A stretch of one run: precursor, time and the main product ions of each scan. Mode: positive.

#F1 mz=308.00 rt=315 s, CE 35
175.08 8
180.16 3
202.09 27
208.13 8
209.11 8
238.06 3
244.06 87
245.14 13
265.99 51
280.00 100

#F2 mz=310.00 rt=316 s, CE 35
176.99 6
202.03 9
204.03 18
209.13 5
244.07 28
245.32 7
246.10 55
247.15 9
267.89 58
282.02 100

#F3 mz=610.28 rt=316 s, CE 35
195.13 14
365.30 11
368.24 9
397.26 86
398.40 19
436.16 15
448.19 100
449.20 23
577.28 20
578.35 8

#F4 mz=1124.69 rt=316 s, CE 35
994.64 5
995.67 6
1037.78 2
1038.68 3
1065.67 66
1066.63 100
1095.64 2
1096.71 3
1105.66 14
1106.64 25

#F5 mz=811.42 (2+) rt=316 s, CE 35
666.21 19
680.17 50
681.01 15
722.73 11
736.34 19
737.01 100
788.45 22
1066.40 9
1164.58 8
1165.54 17

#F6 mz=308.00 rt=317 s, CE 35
175.10 7
180.14 3
202.10 25
208.08 8
209.08 8
238.07 3
244.05 85
245.14 11
265.95 50
280.00 100

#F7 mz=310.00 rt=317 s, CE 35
177.10 5
202.10 8
203.98 18
209.13 5
244.04 27
245.20 8
246.09 55
247.18 8
268.06 54
281.97 100

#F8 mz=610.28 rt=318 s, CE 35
195.18 13
365.23 11
368.21 11
397.27 88
398.29 25
436.17 15
448.19 100
449.27 28
577.27 20
578.39 9

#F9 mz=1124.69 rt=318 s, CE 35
864.48 2
994.54 6
995.65 7
1038.77 3
1065.63 63
1066.62 100
1095.62 2
1096.79 4
1105.78 18
1106.69 22

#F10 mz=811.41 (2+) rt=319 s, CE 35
665.85 7
666.56 7
680.15 49
681.06 7
722.65 12
736.59 100
737.47 21
788.17 19
1164.50 15
1165.56 11

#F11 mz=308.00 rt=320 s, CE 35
175.11 8
180.10 4
201.99 30
208.16 8
209.16 10
238.07 2
244.05 75
245.05 12
266.02 47
280.01 100

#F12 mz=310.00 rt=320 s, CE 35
177.03 6
202.07 10
203.97 20
209.08 6
244.02 28
245.10 8
246.05 60
247.05 9
267.96 51
281.96 100
